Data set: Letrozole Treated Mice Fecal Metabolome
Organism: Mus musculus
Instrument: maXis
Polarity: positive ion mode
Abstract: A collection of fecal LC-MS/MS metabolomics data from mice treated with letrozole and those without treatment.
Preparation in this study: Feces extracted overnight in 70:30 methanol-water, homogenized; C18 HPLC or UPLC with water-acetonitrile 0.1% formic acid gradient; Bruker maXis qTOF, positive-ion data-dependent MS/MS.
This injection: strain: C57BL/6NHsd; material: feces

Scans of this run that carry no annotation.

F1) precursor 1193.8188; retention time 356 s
mass=413.2640, height=100; mass=803.5407, height=80; mass=804.5435, height=42; mass=414.2669, height=32; mass=805.5460, height=14; mass=803.4413, height=9; mass=431.2781, height=7; mass=415.2761, height=5; mass=804.4576, height=4; mass=409.1750, height=4

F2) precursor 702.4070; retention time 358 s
mass=333.1782, height=100; mass=334.1822, height=28; mass=474.2611, height=13; mass=287.1737, height=9; mass=587.3433, height=6; mass=446.2657, height=6; mass=163.0717, height=5; mass=229.1528, height=5; mass=315.1689, height=5; mass=588.3452, height=5

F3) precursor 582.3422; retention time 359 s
mass=146.0568, height=100; mass=337.0997, height=94; mass=192.0619, height=67; mass=174.0533, height=35; mass=167.0679, height=13; mass=162.0492, height=12; mass=181.1202, height=12; mass=338.1137, height=11; mass=137.0547, height=10; mass=169.1231, height=10

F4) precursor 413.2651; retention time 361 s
mass=411.2451, height=100; mass=413.2662, height=56; mass=139.0717, height=14; mass=135.1149, height=13; mass=281.1958, height=12; mass=109.0992, height=11; mass=376.3253, height=10; mass=267.2068, height=10; mass=215.1042, height=9; mass=93.0657, height=8

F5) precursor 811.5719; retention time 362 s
mass=371.2572, height=100; mass=355.2591, height=97; mass=372.2622, height=39; mass=373.2680, height=34; mass=369.2704, height=32; mass=437.1880, height=29; mass=353.2443, height=22; mass=365.1366, height=21; mass=325.2506, height=21; mass=356.2618, height=16

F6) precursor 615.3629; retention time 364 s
mass=208.0574, height=100; mass=162.0519, height=44; mass=355.2620, height=40; mass=190.0470, height=25; mass=209.0594, height=11; mass=356.2626, height=11; mass=146.0535, height=5; mass=191.0506, height=5; mass=148.0332, height=3; mass=357.2607, height=3

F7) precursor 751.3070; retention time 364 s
mass=437.1920, height=100; mass=438.1928, height=23; mass=337.1023, height=3; mass=365.1355, height=3; mass=335.2176, height=3

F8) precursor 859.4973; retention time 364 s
mass=437.1913, height=100; mass=438.1953, height=13; mass=445.3033, height=11; mass=439.2010, height=8; mass=337.1050, height=6; mass=602.1129, height=5; mass=438.3365, height=5; mass=843.4904, height=4; mass=646.3720, height=4; mass=839.4761, height=4

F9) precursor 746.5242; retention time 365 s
mass=131.0671, height=100; mass=437.1876, height=38; mass=189.1049, height=16; mass=746.5212, height=11; mass=117.0877, height=10; mass=175.1313, height=9; mass=413.2623, height=9; mass=337.1100, height=8; mass=131.0990, height=7; mass=171.0970, height=7

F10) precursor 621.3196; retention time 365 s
mass=230.0392, height=100; mass=621.3277, height=35; mass=413.2708, height=26; mass=231.0411, height=23; mass=337.1053, height=17; mass=365.1312, height=13; mass=431.2835, height=7; mass=190.0408, height=7; mass=283.0168, height=7; mass=338.1042, height=6

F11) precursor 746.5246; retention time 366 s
mass=131.0661, height=100; mass=189.1100, height=22; mass=746.5274, height=13; mass=233.1728, height=11; mass=305.1928, height=10; mass=729.4959, height=8; mass=437.1878, height=7; mass=118.0903, height=7; mass=175.1270, height=6; mass=277.2043, height=6

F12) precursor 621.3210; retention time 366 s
mass=230.0395, height=100; mass=413.2631, height=36; mass=621.3201, height=24; mass=231.0434, height=8; mass=431.2755, height=8; mass=414.2682, height=8; mass=337.1077, height=5; mass=365.1422, height=3; mass=208.0550, height=3; mass=237.0927, height=3

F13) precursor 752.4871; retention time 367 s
mass=752.4798, height=100; mass=437.1929, height=30; mass=438.1959, height=13; mass=679.4739, height=8; mass=133.0650, height=7; mass=337.0984, height=5; mass=367.2309, height=5; mass=439.1940, height=5; mass=467.3100, height=5; mass=365.1299, height=5

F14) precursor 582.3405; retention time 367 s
mass=146.0566, height=100; mass=174.0521, height=53; mass=192.0625, height=33; mass=355.2628, height=16; mass=162.0522, height=15; mass=147.0575, height=13; mass=175.0555, height=13; mass=337.1006, height=9; mass=190.0481, height=7; mass=213.1590, height=6

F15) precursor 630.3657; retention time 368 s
mass=374.2214, height=100; mass=261.1353, height=56; mass=402.2167, height=42; mass=227.1508, height=41; mass=375.2258, height=29; mass=337.1043, height=18; mass=313.1778, height=14; mass=516.2919, height=13; mass=229.1486, height=11; mass=515.2968, height=11

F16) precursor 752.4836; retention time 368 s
mass=752.4874, height=100; mass=437.1941, height=54; mass=438.1944, height=19; mass=337.0990, height=14; mass=365.1385, height=13; mass=750.4590, height=8; mass=636.2900, height=7; mass=165.0792, height=7; mass=221.0924, height=7; mass=680.4598, height=7

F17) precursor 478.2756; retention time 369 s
mass=306.2744, height=100; mass=271.1766, height=90; mass=158.0922, height=34; mass=124.1067, height=23; mass=188.1398, height=14; mass=91.0490, height=10; mass=259.0649, height=9; mass=476.3460, height=8; mass=190.0892, height=8; mass=123.1105, height=7

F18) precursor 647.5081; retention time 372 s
mass=337.1022, height=100; mass=149.0558, height=16; mass=279.2290, height=10; mass=297.2425, height=3; mass=109.0996, height=3; mass=338.1035, height=2; mass=150.0583, height=2

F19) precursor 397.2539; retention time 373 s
mass=397.2541, height=100; mass=367.2250, height=12; mass=171.1134, height=11; mass=147.1097, height=11; mass=315.2351, height=10; mass=121.0958, height=10; mass=173.1320, height=10; mass=167.0824, height=9; mass=120.0811, height=9; mass=364.2181, height=9

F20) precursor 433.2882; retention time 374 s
mass=431.2438, height=100; mass=415.2783, height=73; mass=413.2354, height=54; mass=357.2768, height=50; mass=395.2243, height=39; mass=416.2824, height=28; mass=358.2806, height=17; mass=161.1290, height=14; mass=135.1125, height=12; mass=247.1656, height=11

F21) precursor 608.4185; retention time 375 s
mass=357.2763, height=100; mass=358.2798, height=27; mass=608.4182, height=21; mass=412.2720, height=12; mass=449.2550, height=9; mass=339.2673, height=9; mass=421.2753, height=9; mass=467.2678, height=8; mass=403.2667, height=7; mass=599.9147, height=7

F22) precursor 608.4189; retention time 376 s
mass=357.2758, height=100; mass=358.2804, height=19; mass=608.4171, height=12; mass=449.2546, height=9; mass=431.2485, height=6; mass=412.2682, height=6; mass=467.2665, height=6; mass=421.2732, height=5; mass=599.9101, height=4; mass=403.2677, height=4

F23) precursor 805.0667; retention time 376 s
mass=415.2794, height=100; mass=433.2896, height=32; mass=608.4188, height=30; mass=608.9193, height=28; mass=357.2760, height=22; mass=416.2835, height=18; mass=410.3239, height=17; mass=609.4218, height=10; mass=375.2875, height=7; mass=358.2788, height=7

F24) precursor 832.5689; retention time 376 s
mass=440.2751, height=100; mass=299.2547, height=64; mass=422.2642, height=28; mass=441.2756, height=25; mass=300.2587, height=13; mass=379.2203, height=7; mass=423.2667, height=7; mass=442.2744, height=4; mass=216.0612, height=4; mass=155.0071, height=3

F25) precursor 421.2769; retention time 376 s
mass=357.2766, height=100; mass=358.2844, height=29; mass=180.9865, height=27; mass=189.1251, height=15; mass=411.1981, height=14; mass=149.0929, height=11; mass=335.2394, height=9; mass=149.1222, height=9; mass=215.1726, height=8; mass=413.2384, height=8

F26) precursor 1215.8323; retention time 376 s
mass=823.5400, height=100; mass=824.5426, height=55; mass=431.2531, height=22; mass=825.5406, height=17; mass=631.9111, height=8; mass=821.5284, height=7; mass=822.5247, height=6; mass=826.5786, height=4; mass=623.9274, height=3; mass=357.2742, height=3

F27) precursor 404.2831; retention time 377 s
mass=357.2749, height=100; mass=386.2725, height=63; mass=397.2585, height=62; mass=379.2450, height=41; mass=380.2528, height=38; mass=386.7754, height=30; mass=368.2599, height=22; mass=398.2616, height=20; mass=387.2700, height=20; mass=327.2251, height=17

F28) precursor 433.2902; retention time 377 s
mass=415.2785, height=100; mass=431.2467, height=86; mass=413.2323, height=64; mass=357.2732, height=40; mass=416.2802, height=29; mass=395.2260, height=25; mass=358.2810, height=24; mass=396.2282, height=21; mass=215.1765, height=14; mass=379.2473, height=14

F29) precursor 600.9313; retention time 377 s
mass=357.2764, height=100; mass=358.2808, height=24; mass=386.2755, height=10; mass=163.1451, height=7; mass=209.0753, height=7; mass=395.7703, height=6; mass=339.2715, height=6; mass=395.2788, height=5; mass=359.2934, height=5; mass=149.0539, height=5

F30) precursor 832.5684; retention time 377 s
mass=440.2755, height=100; mass=299.2550, height=80; mass=441.2771, height=33; mass=422.2650, height=29; mass=300.2599, height=11; mass=379.2216, height=9; mass=423.2703, height=8; mass=442.2749, height=7; mass=216.0592, height=5; mass=229.0417, height=5

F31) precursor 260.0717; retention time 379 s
mass=245.0477, height=100; mass=203.0357, height=79; mass=216.0447, height=66; mass=230.0243, height=32; mass=130.0611, height=31; mass=174.0338, height=26; mass=175.0416, height=25; mass=200.0671, height=24; mass=158.0553, height=20; mass=202.0296, height=19

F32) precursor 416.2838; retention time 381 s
mass=416.2853, height=100; mass=119.0812, height=27; mass=123.0763, height=24; mass=414.2840, height=24; mass=149.0557, height=20; mass=161.1231, height=17; mass=81.0729, height=17; mass=163.1436, height=16; mass=147.1116, height=16; mass=189.1071, height=16

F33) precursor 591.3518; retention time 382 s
mass=335.2109, height=100; mass=336.2125, height=53; mass=222.1254, height=50; mass=363.2029, height=32; mass=188.1421, height=27; mass=337.1100, height=21; mass=476.2910, height=10; mass=223.1280, height=9; mass=364.2056, height=8; mass=191.1057, height=8

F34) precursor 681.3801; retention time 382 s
mass=365.1337, height=100; mass=337.1022, height=51; mass=366.1374, height=26; mass=338.1033, height=10; mass=367.1436, height=5; mass=367.2373, height=2

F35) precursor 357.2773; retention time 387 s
mass=105.0282, height=100; mass=163.0725, height=62; mass=77.0344, height=16; mass=337.2138, height=11; mass=85.0488, height=10; mass=163.1263, height=9; mass=136.1214, height=8; mass=109.0968, height=8; mass=95.0140, height=8; mass=173.1542, height=8

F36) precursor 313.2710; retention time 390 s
mass=105.0290, height=100; mass=149.0552, height=85; mass=150.0596, height=13; mass=105.0656, height=6; mass=107.0618, height=5; mass=91.0488, height=4; mass=111.0794, height=4; mass=79.0481, height=4; mass=158.8768, height=4; mass=169.1016, height=4

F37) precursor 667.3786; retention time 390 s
mass=337.1027, height=100; mass=353.2634, height=44; mass=338.1051, height=24; mass=354.2676, height=8; mass=365.1379, height=3; mass=355.2657, height=2

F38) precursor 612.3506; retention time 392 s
mass=162.0512, height=100; mass=208.0576, height=54; mass=190.0471, height=44; mass=163.0539, height=13; mass=209.0629, height=11; mass=155.0807, height=7; mass=337.2509, height=7; mass=161.1303, height=7; mass=371.2644, height=7; mass=98.9766, height=7

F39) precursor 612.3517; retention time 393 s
mass=162.0522, height=100; mass=208.0578, height=57; mass=190.0454, height=38; mass=365.1389, height=17; mass=337.0971, height=15; mass=371.2873, height=14; mass=163.0532, height=12; mass=292.0943, height=11; mass=610.4370, height=10; mass=583.2319, height=10

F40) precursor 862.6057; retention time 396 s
mass=131.0676, height=100; mass=862.6056, height=29; mass=189.1088, height=18; mass=117.0845, height=15; mass=305.1930, height=10; mass=337.0970, height=9; mass=356.2704, height=7; mass=794.7527, height=7; mass=101.0937, height=6; mass=560.3553, height=6

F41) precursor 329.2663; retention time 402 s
mass=149.0561, height=100; mass=105.0295, height=85; mass=95.0821, height=39; mass=107.0809, height=25; mass=119.0815, height=17; mass=109.0977, height=16; mass=145.0968, height=16; mass=93.0653, height=15; mass=105.0649, height=13; mass=135.1122, height=13

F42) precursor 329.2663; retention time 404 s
mass=149.0564, height=100; mass=95.0803, height=75; mass=121.0967, height=62; mass=105.0285, height=50; mass=145.0973, height=35; mass=93.0654, height=34; mass=91.0495, height=33; mass=109.0964, height=31; mass=107.0808, height=29; mass=147.1129, height=27

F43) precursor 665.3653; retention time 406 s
mass=351.2481, height=100; mass=337.1039, height=28; mass=352.2525, height=17; mass=353.2594, height=6; mass=338.1059, height=5; mass=365.1344, height=3; mass=349.2338, height=2; mass=339.1132, height=2

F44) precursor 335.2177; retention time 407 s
mass=149.0568, height=100; mass=106.0348, height=45; mass=105.0279, height=26; mass=150.0589, height=23; mass=104.9982, height=10; mass=105.0710, height=10; mass=277.1408, height=10; mass=301.2042, height=8; mass=333.1338, height=8; mass=174.9153, height=7

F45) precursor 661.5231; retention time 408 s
mass=279.2296, height=100; mass=337.1016, height=49; mass=297.2406, height=36; mass=351.2515, height=26; mass=261.2189, height=20; mass=280.2304, height=18; mass=243.2086, height=18; mass=109.0960, height=13; mass=329.2616, height=11; mass=262.2191, height=11

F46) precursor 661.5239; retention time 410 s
mass=279.2303, height=100; mass=297.2411, height=31; mass=337.1006, height=29; mass=351.2484, height=28; mass=261.2191, height=19; mass=280.2337, height=14; mass=135.1156, height=12; mass=329.2680, height=11; mass=243.2055, height=10; mass=347.2488, height=10

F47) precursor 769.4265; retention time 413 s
mass=365.1347, height=100; mass=366.1371, height=17; mass=427.2796, height=12; mass=367.1450, height=4; mass=428.2841, height=3; mass=405.3041, height=2

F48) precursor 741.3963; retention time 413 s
mass=337.1024, height=100; mass=338.1072, height=21; mass=427.2806, height=10; mass=339.1077, height=4; mass=428.2822, height=2

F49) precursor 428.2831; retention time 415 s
mass=428.2874, height=100; mass=147.1091, height=40; mass=167.0701, height=19; mass=194.1024, height=17; mass=248.1249, height=15; mass=135.0614, height=15; mass=408.3060, height=15; mass=176.1115, height=14; mass=223.1681, height=14; mass=230.0600, height=14

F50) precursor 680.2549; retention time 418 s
mass=365.1348, height=100; mass=337.1028, height=55; mass=366.1390, height=23; mass=338.1063, height=8; mass=367.1422, height=2

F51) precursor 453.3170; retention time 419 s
mass=453.3175, height=100; mass=137.0551, height=16; mass=337.1966, height=14; mass=115.0341, height=10; mass=355.2162, height=9; mass=319.1925, height=7; mass=123.0403, height=6; mass=188.1311, height=5; mass=278.1509, height=5; mass=207.2031, height=5

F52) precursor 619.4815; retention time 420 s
mass=321.2366, height=100; mass=357.2449, height=85; mass=358.2452, height=22; mass=337.1043, height=21; mass=619.4769, height=15; mass=147.1111, height=14; mass=322.2419, height=14; mass=359.2500, height=12; mass=281.2489, height=11; mass=339.2430, height=8

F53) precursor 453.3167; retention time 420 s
mass=453.3158, height=100; mass=123.0426, height=17; mass=131.0814, height=12; mass=299.3100, height=11; mass=121.0976, height=9; mass=79.0496, height=9; mass=81.0623, height=8; mass=355.2186, height=8; mass=165.0727, height=8; mass=276.9837, height=8

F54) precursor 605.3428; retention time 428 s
mass=337.1025, height=100; mass=338.1075, height=33; mass=291.2255, height=16; mass=365.1359, height=5; mass=292.2312, height=4; mass=277.2149, height=3; mass=200.1035, height=3; mass=339.1063, height=3; mass=334.2792, height=3; mass=311.1811, height=2

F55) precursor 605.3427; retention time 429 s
mass=337.1033, height=100; mass=338.1046, height=27; mass=291.2280, height=16; mass=365.1279, height=5; mass=270.2415, height=5; mass=366.1508, height=5; mass=292.2245, height=4; mass=133.0980, height=4; mass=223.1311, height=4; mass=298.1720, height=4

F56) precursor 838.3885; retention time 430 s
mass=838.3849, height=100; mass=517.2862, height=4; mass=262.1431, height=4; mass=245.1290, height=4; mass=525.3036, height=4; mass=108.0788, height=3; mass=244.1333, height=3; mass=173.0180, height=3; mass=362.1974, height=3; mass=817.3860, height=3

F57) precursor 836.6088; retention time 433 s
mass=429.2953, height=100; mass=430.2994, height=26; mass=447.3067, height=24; mass=448.3100, height=7; mass=431.3029, height=5; mass=372.2958, height=3; mass=373.2969, height=2

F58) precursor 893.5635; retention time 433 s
mass=487.2543, height=100; mass=489.2522, height=33; mass=488.2570, height=26; mass=490.2532, height=5; mass=485.3075, height=2; mass=491.2575, height=2

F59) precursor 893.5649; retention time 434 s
mass=487.2563, height=100; mass=489.2527, height=28; mass=488.2573, height=23; mass=490.2578, height=6; mass=429.2927, height=5; mass=487.3385, height=4; mass=491.2632, height=3; mass=487.3728, height=3; mass=485.3062, height=3; mass=486.3037, height=2

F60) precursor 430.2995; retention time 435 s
mass=430.2990, height=100; mass=123.1109, height=17; mass=95.0803, height=15; mass=133.0995, height=15; mass=145.0947, height=14; mass=261.1794, height=13; mass=231.1765, height=11; mass=96.9984, height=11; mass=136.9933, height=11; mass=316.2268, height=11
